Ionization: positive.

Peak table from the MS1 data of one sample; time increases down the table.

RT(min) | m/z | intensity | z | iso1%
16.23 | 634.620 | 6.1e1 | - | -
16.23 | 301.286 | 5.6e1 | - | -
16.23 | 595.591 | 4.3e1 | - | -
16.23 | 529.426 | 2.3e1 | - | -
16.23 | 709.477 | 2.2e1 | - | -
16.23 | 142.994 | 1.5e1 | - | -
16.24 | 620.611 | 5.9e1 | - | -
16.24 | 650.646 | 5.2e1 | - | -
16.24 | 406.326 | 5.1e1 | - | -
16.24 | 228.201 | 4.5e1 | - | -
16.24 | 540.538 | 4.2e1 | - | -
16.24 | 649.624 | 3.4e1 | - | -
16.24 | 284.186 | 2.4e1 | - | -
16.24 | 684.630 | 2.2e1 | - | -
16.24 | 509.474 | 1.8e1 | - | -
16.25 | 564.543 | 6.7e1 | - | -
16.25 | 554.561 | 5.7e1 | 1 | 34
16.25 | 632.600 | 5.5e1 | - | -
16.25 | 506.462 | 2.2e1 | - | -
16.25 | 129.988 | 1.8e1 | - | -
16.26 | 603.552 | 3.7e1 | - | -
16.26 | 631.588 | 3.6e1 | - | -
16.26 | 716.666 | 2.1e1 | - | -
16.26 | 927.224 | 1.8e1 | - | -
16.26 | 583.453 | 1.7e1 | - | -
16.27 | 618.585 | 5.9e1 | - | -
16.27 | 607.586 | 4.9e1 | - | -
16.27 | 100.010 | 1.2e1 | - | -
16.28 | 576.535 | 5.4e1 | - | -
16.28 | 630.601 | 4.9e1 | - | -
16.28 | 664.658 | 4.9e1 | - | -
16.28 | 548.506 | 3.9e1 | - | -
16.28 | 413.274 | 3.8e1 | - | -
16.28 | 587.518 | 2.4e1 | - | -
16.28 | 703.670 | 1.7e1 | - | -
16.28 | 659.627 | 1.6e1 | - | -
16.29 | 596.591 | 5.8e1 | - | -
16.29 | 536.512 | 4.6e1 | - | -
16.29 | 574.521 | 4.3e1 | - | -
16.29 | 581.585 | 3.9e1 | - | -
16.29 | 357.262 | 3.6e1 | - | -
16.29 | 628.569 | 3.2e1 | - | -
16.29 | 623.614 | 3.1e1 | - | -
16.29 | 619.576 | 3.1e1 | - | -
16.30 | 628.189 | 6.5e1 | - | -
16.30 | 621.609 | 4.1e1 | - | -
16.30 | 540.358 | 3.1e1 | - | -
16.30 | 112.516 | 1.4e1 | - | -
16.30 | 611.639 | 1.4e1 | - | -
16.30 | 568.578 | 6.0e1 | - | -
16.30 | 642.208 | 5.9e1 | - | -
16.30 | 550.526 | 5.7e1 | - | -
16.30 | 629.191 | 4.7e1 | - | -
16.30 | 638.638 | 4.6e1 | - | -
16.30 | 510.502 | 3.4e1 | - | -
16.30 | 143.963 | 2.9e1 | - | -
16.30 | 561.513 | 2.7e1 | - | -
16.30 | 682.612 | 2.4e1 | - | -
16.30 | 434.336 | 2.3e1 | - | -
16.30 | 544.483 | 2.2e1 | - | -
16.30 | 509.485 | 1.5e1 | - | -
16.31 | 538.529 | 4.9e1 | - | -
16.31 | 648.630 | 4.8e1 | - | -
16.31 | 690.676 | 3.6e1 | - | -
16.31 | 617.562 | 3.5e1 | - | -
16.31 | 506.476 | 2.0e1 | - | -
16.32 | 577.542 | 4.1e1 | - | -
16.32 | 524.510 | 3.9e1 | - | -
16.32 | 522.490 | 3.7e1 | - | -
16.32 | 518.339 | 2.9e1 | - | -
16.32 | 408.366 | 1.6e1 | - | -
16.32 | 624.517 | 1.3e1 | - | -
16.33 | 592.581 | 6.7e1 | - | -
16.33 | 581.571 | 3.8e1 | - | -
16.33 | 526.517 | 3.1e1 | - | -
16.33 | 357.257 | 2.9e1 | - | -
16.33 | 937.563 | 2.4e1 | - | -
16.33 | 112.089 | 2.1e1 | - | -
16.33 | 705.680 | 1.9e1 | - | -
16.33 | 699.625 | 1.7e1 | - | -
16.33 | 145.957 | 1.7e1 | - | -
16.34 | 636.625 | 5.3e1 | - | -
16.34 | 616.567 | 4.9e1 | - | -
16.34 | 610.615 | 4.4e1 | - | -
16.34 | 638.653 | 4.2e1 | - | -
16.34 | 579.565 | 3.9e1 | - | -
16.34 | 730.704 | 1.8e1 | - | -
16.34 | 927.246 | 1.7e1 | - | -
16.35 | 624.633 | 4.4e1 | - | -
16.35 | 534.489 | 3.4e1 | - | -
16.35 | 103.957 | 2.6e1 | - | -
16.35 | 556.577 | 2.1e1 | - | -
16.35 | 554.550 | 5.1e1 | - | -
16.35 | 593.571 | 4.8e1 | - | -
16.35 | 582.575 | 4.6e1 | - | -
16.35 | 551.536 | 3.3e1 | - | -
16.35 | 549.509 | 3.0e1 | - | -
16.35 | 273.160 | 2.0e1 | - | -
16.35 | 310.315 | 1.9e1 | - | -
16.35 | 480.444 | 1.4e1 | - | -
16.36 | 496.488 | 2.6e1 | - | -
16.36 | 141.986 | 2.1e1 | - | -
16.36 | 408.353 | 1.8e1 | - | -
16.37 | 608.604 | 6.4e1 | - | -
16.37 | 618.598 | 5.9e1 | - | -
16.37 | 524.514 | 4.5e1 | - | -
16.37 | 619.589 | 3.5e1 | - | -
16.37 | 637.632 | 3.1e1 | - | -
16.37 | 647.620 | 2.9e1 | - | -
16.37 | 677.668 | 2.7e1 | - | -
16.37 | 653.647 | 2.7e1 | - | -
16.38 | 602.561 | 4.3e1 | - | -
16.38 | 658.615 | 4.1e1 | - | -
16.38 | 670.612 | 2.5e1 | - | -
16.38 | 147.932 | 1.2e1 | - | -
16.39 | 401.289 | 4.2e1 | - | -
16.39 | 563.528 | 3.8e1 | - | -
16.39 | 704.704 | 2.8e1 | - | -
16.39 | 542.561 | 2.3e1 | - | -
16.39 | 443.321 | 2.3e1 | - | -
16.40 | 406.331 | 6.0e1 | - | -
16.40 | 540.538 | 4.1e1 | - | -
16.40 | 676.670 | 3.8e1 | - | -
16.40 | 668.610 | 3.2e1 | - | -
16.40 | 485.363 | 3.2e1 | - | -
16.40 | 537.514 | 2.7e1 | - | -
16.40 | 182.962 | 2.1e1 | - | -
16.40 | 747.569 | 1.7e1 | - | -
16.41 | 660.629 | 4.2e1 | - | -
16.41 | 644.596 | 4.1e1 | - | -
16.41 | 547.485 | 3.1e1 | - | -
16.41 | 570.581 | 3.1e1 | - | -
16.41 | 876.662 | 2.9e1 | - | -
16.41 | 661.653 | 2.6e1 | - | -
16.41 | 505.437 | 2.2e1 | - | -
16.41 | 243.887 | 2.1e1 | - | -
16.41 | 707.487 | 1.6e1 | - | -
16.41 | 701.635 | 1.6e1 | - | -
16.41 | 171.147 | 1.4e1 | - | -
16.41 | 594.588 | 5.8e1 | - | -
16.41 | 102.126 | 2.1e1 | - | -
16.42 | 595.592 | 5.2e1 | - | -
16.42 | 581.571 | 4.6e1 | - | -
16.42 | 520.477 | 2.4e1 | - | -
16.42 | 569.584 | 2.2e1 | - | -
16.42 | 525.498 | 2.2e1 | - | -
16.42 | 482.387 | 1.4e1 | - | -
16.43 | 633.607 | 3.3e1 | - | -
16.43 | 105.958 | 1.8e1 | - | -
16.43 | 124.088 | 1.3e1 | - | -
16.44 | 568.573 | 5.8e1 | - | -
16.44 | 582.594 | 5.8e1 | - | -
16.44 | 832.619 | 5.1e1 | - | -
16.44 | 600.532 | 3.3e1 | - | -
16.44 | 143.962 | 2.6e1 | - | -
16.44 | 523.483 | 1.8e1 | - | -
16.44 | 517.429 | 1.6e1 | - | -
16.44 | 111.518 | 1.6e1 | - | -
16.45 | 620.605 | 6.6e1 | - | -
16.45 | 608.601 | 6.1e1 | - | -
16.45 | 634.616 | 5.4e1 | - | -
16.45 | 648.626 | 5.0e1 | - | -
16.45 | 838.579 | 4.4e1 | - | -
16.45 | 678.662 | 3.8e1 | - | -
16.45 | 643.282 | 2.7e1 | - | -
16.45 | 113.013 | 1.2e1 | - | -
16.46 | 636.631 | 4.5e1 | - | -
16.46 | 638.648 | 4.1e1 | - | -
16.46 | 357.263 | 4.0e1 | - | -
16.46 | 510.498 | 3.2e1 | - | -
16.46 | 627.538 | 2.2e1 | - | -
16.46 | 573.492 | 2.0e1 | - | -
16.46 | 528.537 | 1.8e1 | - | -
16.46 | 170.103 | 1.6e1 | - | -
16.46 | 660.646 | 3.7e1 | - | -
16.46 | 702.677 | 2.5e1 | - | -
16.46 | 651.653 | 2.3e1 | - | -
16.47 | 788.603 | 6.2e1 | - | -
16.47 | 538.526 | 4.6e1 | - | -
16.47 | 619.576 | 3.8e1 | - | -
16.47 | 614.547 | 3.6e1 | - | -
16.47 | 726.677 | 1.6e1 | - | -
16.48 | 596.589 | 5.2e1 | - | -
16.48 | 566.553 | 4.8e1 | - | -
16.48 | 552.535 | 4.6e1 | 1 | 55
16.48 | 102.090 | 2.0e1 | - | -
16.48 | 555.553 | 1.9e1 | - | -
16.48 | 341.274 | 1.9e1 | - | -
16.48 | 145.959 | 1.3e1 | - | -
16.49 | 622.624 | 6.0e1 | - | -
16.49 | 579.554 | 4.1e1 | - | -
16.49 | 633.594 | 3.4e1 | - | -
16.49 | 589.537 | 2.7e1 | - | -
16.50 | 622.610 | 5.5e1 | - | -
16.50 | 182.188 | 4.6e1 | - | -
16.50 | 630.585 | 4.5e1 | - | -
16.50 | 616.577 | 4.3e1 | - | -
16.50 | 692.663 | 2.9e1 | - | -
16.50 | 742.676 | 1.7e1 | - | -
16.50 | 393.300 | 1.3e1 | - | -
16.51 | 618.585 | 5.6e1 | - | -
16.51 | 658.624 | 3.1e1 | - | -
16.51 | 751.514 | 2.6e1 | - | -
16.51 | 765.538 | 2.1e1 | - | -
16.51 | 556.577 | 2.0e1 | - | -
16.51 | 541.564 | 1.4e1 | - | -
16.51 | 339.337 | 1.3e1 | - | -
16.52 | 745.586 | 5.7e1 | - | -
16.52 | 646.617 | 5.0e1 | - | -
16.52 | 624.630 | 4.4e1 | - | -
16.52 | 146.982 | 4.0e1 | - | -
16.52 | 413.276 | 3.4e1 | - | -
16.52 | 522.488 | 2.6e1 | - | -
16.52 | 569.576 | 2.1e1 | - | -
16.52 | 512.411 | 1.7e1 | - | -
16.52 | 683.613 | 1.2e1 | - | -
16.52 | 603.562 | 3.9e1 | - | -
16.52 | 644.614 | 3.8e1 | - | -
16.52 | 563.517 | 3.4e1 | - | -
16.52 | 601.512 | 3.2e1 | - | -
16.52 | 689.683 | 1.6e1 | - | -
16.52 | 473.352 | 1.5e1 | - | -
16.52 | 720.513 | 1.4e1 | - | -
16.53 | 554.556 | 5.3e1 | - | -
16.53 | 596.599 | 4.8e1 | - | -
16.53 | 536.517 | 4.4e1 | - | -
16.53 | 676.653 | 3.3e1 | - | -
16.53 | 527.523 | 2.0e1 | - | -
16.53 | 331.203 | 1.3e1 | - | -
16.54 | 619.587 | 4.2e1 | - | -
16.54 | 574.516 | 3.3e1 | - | -
16.54 | 680.689 | 3.1e1 | - | -
16.54 | 397.333 | 2.4e1 | - | -
16.54 | 728.568 | 2.4e1 | - | -
16.54 | 663.656 | 2.3e1 | - | -
16.54 | 544.477 | 2.0e1 | - | -
16.55 | 660.633 | 4.3e1 | - | -
16.55 | 621.601 | 3.7e1 | - | -
16.55 | 617.565 | 3.3e1 | - | -
16.55 | 631.579 | 3.1e1 | - | -
16.55 | 549.511 | 2.8e1 | - | -
16.55 | 546.504 | 2.6e1 | - | -
16.55 | 691.514 | 2.2e1 | - | -
16.55 | 643.588 | 1.9e1 | - | -
16.55 | 721.505 | 1.8e1 | - | -
16.55 | 384.343 | 1.6e1 | - | -
16.56 | 604.569 | 5.8e1 | - | -
16.56 | 524.513 | 3.8e1 | - | -
16.56 | 629.573 | 3.5e1 | - | -
16.56 | 647.609 | 3.3e1 | - | -
16.56 | 663.455 | 2.9e1 | - | -
16.56 | 633.606 | 2.8e1 | - | -
16.56 | 561.503 | 2.6e1 | - | -
16.56 | 327.251 | 2.0e1 | - | -
16.56 | 528.546 | 1.8e1 | - | -
16.57 | 540.546 | 4.8e1 | - | -
16.57 | 652.644 | 4.5e1 | - | -
16.57 | 250.181 | 2.7e1 | - | -
16.57 | 443.331 | 2.5e1 | - | -
16.57 | 577.386 | 2.2e1 | - | -
16.57 | 380.337 | 2.0e1 | - | -
16.57 | 143.958 | 1.9e1 | - | -
16.57 | 424.361 | 1.7e1 | - | -
16.57 | 620.602 | 6.7e1 | - | -
16.57 | 578.562 | 6.6e1 | - | -
16.57 | 548.506 | 4.3e1 | - | -
16.57 | 399.314 | 2.9e1 | - | -
16.57 | 139.992 | 2.6e1 | - | -
16.57 | 523.490 | 2.3e1 | - | -
16.57 | 521.472 | 1.9e1 | - | -
16.57 | 484.385 | 1.7e1 | - | -
16.58 | 620.592 | 5.9e1 | - | -
16.59 | 357.267 | 3.8e1 | - | -
16.59 | 601.537 | 3.6e1 | - | -
16.59 | 674.660 | 3.1e1 | - | -
16.59 | 706.487 | 2.3e1 | - | -
16.60 | 648.632 | 5.7e1 | - | -
16.60 | 591.554 | 4.3e1 | - | -
16.60 | 547.493 | 2.9e1 | - | -
16.60 | 598.617 | 2.1e1 | - | -
16.60 | 371.271 | 1.7e1 | - | -
16.60 | 677.457 | 1.7e1 | - | -
16.61 | 587.518 | 3.5e1 | - | -
16.61 | 112.088 | 2.3e1 | - | -
16.61 | 495.461 | 1.5e1 | - | -
16.62 | 650.640 | 4.6e1 | - | -
16.62 | 590.549 | 4.5e1 | - | -
16.62 | 630.585 | 4.0e1 | - | -
16.62 | 536.506 | 3.8e1 | - | -
16.62 | 628.566 | 3.7e1 | - | -
16.62 | 510.480 | 3.3e1 | - | -
16.62 | 487.368 | 2.7e1 | - | -
16.62 | 559.498 | 2.5e1 | - | -
16.62 | 520.488 | 2.2e1 | - | -
16.62 | 518.465 | 1.9e1 | - | -
16.62 | 129.988 | 1.4e1 | - | -
16.63 | 634.613 | 5.5e1 | - | -
16.63 | 646.611 | 5.3e1 | - | -
16.63 | 562.526 | 4.7e1 | - | -
16.63 | 445.307 | 3.2e1 | - | -
16.63 | 103.961 | 2.6e1 | - | -
16.63 | 584.591 | 2.2e1 | - | -
16.63 | 763.513 | 1.9e1 | - | -
16.63 | 136.021 | 1.3e1 | - | -
16.63 | 566.554 | 6.0e1 | 1 | 59
16.63 | 582.583 | 5.7e1 | - | -
16.63 | 607.578 | 4.9e1 | - | -
16.63 | 553.536 | 4.3e1 | - | -
16.63 | 146.983 | 4.2e1 | - | -
16.63 | 676.654 | 4.1e1 | - | -
16.63 | 569.481 | 3.0e1 | - | -
16.63 | 563.521 | 2.8e1 | - | -
16.63 | 558.491 | 2.3e1 | - | -
16.63 | 663.664 | 1.9e1 | - | -
16.64 | 608.599 | 6.2e1 | - | -
16.64 | 588.543 | 4.1e1 | - | -
16.64 | 357.261 | 3.6e1 | - | -
16.64 | 657.570 | 3.4e1 | - | -
16.64 | 589.533 | 3.1e1 | - | -
16.64 | 666.690 | 3.1e1 | - | -
16.64 | 521.466 | 2.3e1 | - | -
16.64 | 702.675 | 2.3e1 | - | -
16.64 | 102.092 | 2.2e1 | - | -
16.64 | 709.519 | 1.3e1 | - | -
16.64 | 725.629 | 1.2e1 | - | -
16.65 | 688.673 | 2.6e1 | - | -
16.65 | 628.574 | 2.1e1 | - | -
16.66 | 602.560 | 4.8e1 | - | -
16.66 | 565.538 | 4.2e1 | - | -
16.66 | 591.564 | 3.6e1 | - | -
16.66 | 522.494 | 3.5e1 | - | -
16.66 | 534.488 | 2.7e1 | - | -
16.66 | 103.957 | 2.6e1 | - | -
16.66 | 512.519 | 2.6e1 | - | -
16.67 | 592.566 | 6.3e1 | - | -
16.67 | 485.376 | 6.3e1 | - | -
16.67 | 182.191 | 5.2e1 | - | -
16.67 | 621.592 | 4.3e1 | - | -
16.67 | 572.501 | 2.5e1 | - | -
16.67 | 637.629 | 2.4e1 | - | -
16.68 | 618.589 | 5.8e1 | - | -
16.68 | 510.493 | 3.8e1 | - | -
16.68 | 642.579 | 3.1e1 | - | -
16.68 | 498.504 | 1.9e1 | - | -
16.68 | 505.428 | 1.8e1 | - | -
16.68 | 661.471 | 1.6e1 | - | -
16.68 | 603.546 | 3.9e1 | - | -
16.68 | 927.212 | 1.3e1 | - | -
16.69 | 146.980 | 3.4e1 | - | -
16.69 | 537.509 | 3.4e1 | - | -
16.69 | 546.506 | 2.6e1 | - | -
16.69 | 397.317 | 2.1e1 | - | -
16.69 | 446.303 | 1.4e1 | - | -
16.69 | 464.404 | 1.3e1 | - | -
16.70 | 550.532 | 4.1e1 | - | -
16.70 | 430.248 | 3.3e1 | - | -
16.70 | 694.702 | 3.0e1 | - | -
16.70 | 651.652 | 2.2e1 | - | -
16.70 | 525.509 | 2.0e1 | - | -
16.70 | 492.454 | 1.2e1 | - | -
16.71 | 385.291 | 3.4e1 | - | -
16.71 | 548.514 | 3.2e1 | - | -
16.71 | 498.491 | 2.1e1 | - | -
16.71 | 358.267 | 1.2e1 | - | -
16.72 | 784.574 | 4.4e1 | - | -
16.72 | 577.531 | 3.5e1 | - | -
16.72 | 549.499 | 2.8e1 | - | -
16.72 | 547.480 | 2.5e1 | - | -
16.72 | 645.600 | 2.4e1 | - | -
16.72 | 105.953 | 1.1e1 | - | -
16.72 | 139.986 | 1.0e1 | - | -
16.73 | 552.543 | 5.6e1 | - | -
16.73 | 634.622 | 5.4e1 | - | -
16.73 | 592.581 | 5.0e1 | - | -
16.73 | 619.591 | 3.9e1 | - | -
16.73 | 603.559 | 3.8e1 | - | -
16.73 | 536.498 | 3.0e1 | - | -
16.73 | 443.328 | 3.0e1 | - | -
16.73 | 538.512 | 5.1e1 | - | -
16.73 | 524.504 | 3.6e1 | - | -
16.73 | 673.644 | 1.7e1 | - | -
16.73 | 746.574 | 1.6e1 | - | -
16.74 | 704.664 | 3.1e1 | - | -
16.74 | 535.497 | 2.4e1 | - | -
16.74 | 708.508 | 1.9e1 | - | -
16.74 | 491.405 | 1.8e1 | - | -
16.74 | 509.472 | 1.7e1 | - | -
16.75 | 616.561 | 4.6e1 | - | -
16.75 | 357.252 | 4.2e1 | - | -
16.75 | 605.573 | 3.8e1 | - | -
16.75 | 217.104 | 2.7e1 | - | -
16.75 | 512.398 | 1.2e1 | - | -
16.76 | 578.553 | 6.2e1 | - | -
16.76 | 632.602 | 5.9e1 | - | -
16.76 | 650.649 | 5.4e1 | - | -
16.76 | 625.196 | 3.3e1 | - | -
16.76 | 546.488 | 2.5e1 | - | -
16.77 | 624.192 | 3.9e1 | - | -
16.77 | 567.562 | 3.4e1 | - | -
16.77 | 635.626 | 3.2e1 | - | -
